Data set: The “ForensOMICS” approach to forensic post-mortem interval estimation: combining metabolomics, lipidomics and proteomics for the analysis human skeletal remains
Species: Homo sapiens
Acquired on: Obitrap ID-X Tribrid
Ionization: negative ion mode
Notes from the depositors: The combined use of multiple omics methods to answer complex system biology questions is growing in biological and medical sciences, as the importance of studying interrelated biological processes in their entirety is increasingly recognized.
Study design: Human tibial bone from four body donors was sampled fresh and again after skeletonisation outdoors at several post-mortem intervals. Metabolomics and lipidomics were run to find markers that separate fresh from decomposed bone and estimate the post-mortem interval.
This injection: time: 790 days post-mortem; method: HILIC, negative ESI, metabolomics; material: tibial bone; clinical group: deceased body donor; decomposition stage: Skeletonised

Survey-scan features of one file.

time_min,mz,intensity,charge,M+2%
5.91,937.510,2.8e4,1,-
5.91,824.536,2.7e4,-,-
5.91,612.298,2.3e4,-,-
5.93,757.417,5.1e4,1,22
5.93,711.428,2.6e4,-,-
5.93,558.393,2.3e4,-,-
5.93,746.551,2.3e4,-,-
5.94,660.431,5.2e4,1,-
5.94,633.412,4.4e4,-,-
5.96,823.531,6.9e4,-,-
5.96,745.548,4.0e4,-,-
5.96,551.466,2.8e4,-,-
5.96,761.536,2.3e4,-,-
5.97,537.898,3.0e4,-,-
5.98,797.398,2.7e4,-,-
5.99,577.481,1.0e5,1,-
5.99,763.573,7.2e4,-,-
5.99,671.463,5.0e4,-,-
5.99,758.539,2.6e4,-,-
5.99,614.498,2.3e4,3,-
6.00,721.500,3.6e4,-,-
6.00,456.342,2.7e4,-,-
6.01,718.853,4.6e4,-,-
6.01,640.838,4.0e4,-,-
6.01,536.882,2.6e4,-,-
6.03,611.466,1.1e5,1,-
6.04,795.537,2.3e4,-,-
6.06,782.540,5.2e4,1,-
6.06,615.519,3.6e4,1,-
6.06,759.565,3.3e4,1,-
6.06,774.375,3.0e4,-,-
6.06,657.471,3.0e4,-,-
6.07,831.546,8.1e4,1,-
6.07,899.532,4.2e4,1,-
6.07,731.329,3.5e4,-,-
6.07,698.482,3.5e4,-,-
6.10,697.479,5.4e4,-,-
6.10,747.516,4.4e4,1,-
6.10,967.519,2.9e4,-,-
6.11,1068.665,9.5e4,1,19
6.11,772.374,8.9e4,-,-
6.11,765.566,8.2e4,-,-
6.11,712.480,7.7e4,1,-
6.11,745.481,5.5e4,-,-
6.11,533.455,4.1e4,-,-
6.11,586.482,3.0e4,1,-
6.12,922.607,6.6e4,1,-
6.13,612.498,4.1e4,-,-
6.13,1019.216,3.6e4,1,-
6.13,678.813,2.4e4,-,-
6.14,943.200,1.2e5,1,45
6.14,724.870,2.8e4,-,-
6.15,941.201,1.1e5,1,-
6.15,1065.207,5.2e4,-,-
6.15,634.466,3.1e4,1,-
6.15,746.485,2.5e4,-,-
6.15,792.796,2.5e4,-,-
6.16,1066.208,6.9e4,1,53
6.16,1021.217,2.7e4,1,-
6.16,776.812,2.6e4,-,-
6.16,957.226,2.5e4,-,-
6.18,510.879,6.6e4,-,-
6.18,572.850,4.7e4,-,-
6.18,368.888,4.3e4,-,-
6.19,509.350,9.8e4,-,-
6.19,596.487,3.2e4,-,-
6.19,586.458,3.2e4,-,-
6.20,786.840,3.0e4,-,-
6.20,575.429,2.6e4,-,-
6.21,504.863,5.7e4,-,-
6.21,508.874,5.6e4,-,-
6.21,557.451,5.4e4,1,-
6.21,654.439,3.2e4,-,-
6.22,540.461,9.6e4,1,-
6.22,442.892,6.7e4,-,-
6.22,530.433,6.1e4,1,25
6.22,578.866,5.3e4,-,-
6.22,613.479,4.0e4,-,-
6.22,712.836,3.6e4,-,-
6.22,578.808,2.3e4,-,-
6.22,714.781,2.3e4,-,-
6.24,534.282,3.0e4,-,-
6.25,762.571,2.4e4,-,-
6.25,582.819,2.3e4,-,-
6.25,444.889,2.9e4,-,-
6.25,430.926,2.5e4,-,-
6.26,582.878,1.1e5,-,-
6.26,560.443,4.8e4,-,-
6.26,699.476,3.4e4,1,-
6.26,510.820,2.4e4,-,-
6.27,570.472,6.8e4,1,-
6.27,440.887,5.8e4,-,-
6.27,644.849,5.1e4,-,-
6.27,514.409,4.3e4,-,-
6.27,708.825,3.1e4,-,-
6.27,746.800,2.3e4,-,-
6.28,559.471,4.0e4,1,-
6.28,877.550,2.5e4,-,-
6.29,605.334,5.4e4,-,-
6.29,845.414,2.6e4,-,-
